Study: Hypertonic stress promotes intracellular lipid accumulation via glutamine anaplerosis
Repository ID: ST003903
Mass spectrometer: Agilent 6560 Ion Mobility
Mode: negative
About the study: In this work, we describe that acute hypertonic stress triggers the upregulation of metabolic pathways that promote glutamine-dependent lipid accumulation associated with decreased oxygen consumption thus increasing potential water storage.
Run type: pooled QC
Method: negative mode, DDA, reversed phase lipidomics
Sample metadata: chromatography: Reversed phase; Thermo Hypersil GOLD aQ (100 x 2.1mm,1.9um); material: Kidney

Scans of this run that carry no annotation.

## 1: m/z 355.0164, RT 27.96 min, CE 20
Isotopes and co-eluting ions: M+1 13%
337.785 ... 8.1%; 330.743 ... 9.4%; 288.258 ... 6.2%
283.990 ... 81.5%; 279.042 ... 6.7%; 266.190 ... 28.6%
263.926 ... 11.2%; 252.226 ... 7.1%; 241.174 ... 94.3%
240.004 ... 10.0%; 211.017 ... 100.0%; 210.991 ... 81.4%
204.985 ... 37.4%; 182.990 ... 40.2%; 161.001 ... 32.3%
153.133 ... 6.3%; 152.928 ... 6.5%; 109.893 ... 12.1%
109.873 ... 97.8%; 106.875 ... 6.7%; 102.014 ... 13.4%
101.124 ... 6.8%

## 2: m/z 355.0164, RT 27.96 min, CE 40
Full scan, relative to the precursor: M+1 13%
345.303 ... 14.1%; 340.308 ... 16.6%; 332.919 ... 6.6%
324.920 ... 8.3%; 320.840 ... 7.0%; 313.965 ... 7.7%
301.143 ... 6.4%; 299.366 ... 7.7%; 291.698 ... 9.6%
279.269 ... 8.9%; 254.982 ... 100.0%; 253.027 ... 11.0%
249.308 ... 11.5%; 215.112 ... 8.3%; 214.938 ... 22.5%
180.090 ... 11.8%; 179.116 ... 18.5%; 170.975 ... 14.7%
165.009 ... 6.4%; 160.085 ... 11.5%; 127.149 ... 8.3%
120.938 ... 23.8%

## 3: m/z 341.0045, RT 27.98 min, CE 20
325.346 ... 6.7%; 316.756 ... 6.8%; 316.052 ... 81.8%
311.708 ... 30.4%; 274.018 ... 6.7%; 257.175 ... 13.2%
248.113 ... 12.0%; 246.909 ... 9.6%; 246.074 ... 6.2%
237.000 ... 97.1%; 234.802 ... 9.6%; 232.984 ... 32.6%
224.029 ... 6.5%; 216.989 ... 83.4%; 194.985 ... 85.7%
188.998 ... 100.0%; 186.871 ... 6.8%; 178.977 ... 6.8%
159.016 ... 7.9%; 157.025 ... 6.7%; 132.029 ... 17.5%
113.846 ... 11.8%

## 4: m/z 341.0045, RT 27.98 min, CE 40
338.269 ... 9.3%; 325.365 ... 4.6%; 297.810 ... 5.9%
295.965 ... 4.6%; 284.780 ... 4.2%; 275.765 ... 14.0%
266.173 ... 4.6%; 260.839 ... 45.6%; 258.197 ... 4.2%
210.254 ... 4.6%; 193.159 ... 4.6%; 186.999 ... 100.0%
173.906 ... 6.7%; 172.899 ... 17.1%; 169.144 ... 5.1%
157.818 ... 4.7%; 121.011 ... 7.1%

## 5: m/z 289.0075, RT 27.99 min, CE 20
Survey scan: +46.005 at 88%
287.332 ... 8.3%; 287.250 ... 17.6%; 285.062 ... 6.9%
283.872 ... 7.6%; 279.310 ... 7.5%; 240.861 ... 7.5%
236.846 ... 7.5%; 236.093 ... 6.4%; 229.210 ... 32.6%
212.169 ... 10.1%; 194.102 ... 29.0%; 176.129 ... 7.6%
160.019 ... 7.0%; 157.919 ... 7.6%; 156.072 ... 15.7%
134.150 ... 5.7%; 134.009 ... 5.0%; 120.156 ... 10.6%
120.095 ... 6.3%; 117.910 ... 7.6%; 114.999 ... 100.0%
112.113 ... 7.5%

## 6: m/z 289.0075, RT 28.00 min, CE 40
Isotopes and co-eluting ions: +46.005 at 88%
285.879 ... 20.0%; 285.021 ... 24.1%; 277.338 ... 74.0%
268.333 ... 18.1%; 268.221 ... 62.8%; 267.326 ... 16.9%
267.201 ... 24.0%; 266.713 ... 18.1%; 241.963 ... 16.6%
234.881 ... 18.0%; 232.152 ... 26.1%; 221.248 ... 28.1%
215.803 ... 100.0%; 206.106 ... 30.8%; 202.177 ... 18.1%
187.128 ... 18.0%; 164.915 ... 66.4%; 152.995 ... 20.1%
145.176 ... 18.0%; 139.823 ... 20.0%; 114.969 ... 40.1%
109.100 ... 64.1%

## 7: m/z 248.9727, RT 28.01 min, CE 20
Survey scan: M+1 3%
248.972 ... 100.0%; 220.050 ... 0.9%; 213.121 ... 6.4%
207.242 ... 2.6%; 161.107 ... 1.0%; 153.951 ... 0.9%
147.143 ... 1.3%; 133.873 ... 0.7%; 122.142 ... 0.6%
118.928 ... 1.0%

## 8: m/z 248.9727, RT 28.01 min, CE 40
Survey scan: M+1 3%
225.911 ... 6.1%; 188.816 ... 6.1%; 178.991 ... 100.0%
160.842 ... 10.2%; 139.182 ... 13.7%; 112.034 ... 68.8%

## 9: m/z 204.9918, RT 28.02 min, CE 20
192.006 ... 5.8%; 129.136 ... 7.8%; 115.077 ... 9.6%
114.998 ... 100.0%

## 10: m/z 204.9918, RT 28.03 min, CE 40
202.790 ... 31.8%; 197.001 ... 29.3%; 193.947 ... 31.8%
182.839 ... 31.8%; 168.854 ... 100.0%; 162.921 ... 32.7%
155.096 ... 41.5%; 151.010 ... 45.4%; 150.874 ... 27.5%
148.877 ... 40.9%; 145.084 ... 22.7%; 143.153 ... 50.0%
140.889 ... 50.8%; 139.979 ... 22.7%; 138.177 ... 54.7%
125.983 ... 31.8%; 113.083 ... 27.3%; 103.120 ... 40.9%

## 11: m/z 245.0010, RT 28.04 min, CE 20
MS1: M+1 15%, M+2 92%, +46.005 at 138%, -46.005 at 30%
237.931 ... 4.6%; 237.238 ... 6.4%; 225.791 ... 8.0%
216.989 ... 51.6%; 204.992 ... 89.2%; 190.232 ... 7.5%
189.198 ... 4.8%; 188.079 ... 7.0%; 176.980 ... 100.0%
173.178 ... 4.3%; 171.153 ... 7.6%; 168.114 ... 19.8%
166.827 ... 17.6%; 158.116 ... 4.8%; 144.143 ... 4.3%
139.186 ... 7.5%; 129.046 ... 12.7%; 125.115 ... 5.9%
109.846 ... 8.3%; 108.937 ... 6.4%

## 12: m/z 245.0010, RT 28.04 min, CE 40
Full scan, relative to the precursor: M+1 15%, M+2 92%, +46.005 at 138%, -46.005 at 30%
235.255 ... 14.4%; 227.833 ... 9.8%; 221.776 ... 7.6%
219.241 ... 16.4%; 217.895 ... 12.1%; 213.915 ... 7.6%
202.954 ... 8.7%; 175.105 ... 13.4%; 173.000 ... 21.8%
171.139 ... 10.1%; 170.035 ... 15.3%; 166.926 ... 10.9%
159.184 ... 9.8%; 155.010 ... 27.4%; 154.989 ... 100.0%
146.166 ... 9.8%; 140.115 ... 8.8%; 135.823 ... 19.6%
134.844 ... 6.6%; 130.122 ... 18.9%; 122.100 ... 13.1%
111.134 ... 15.3%
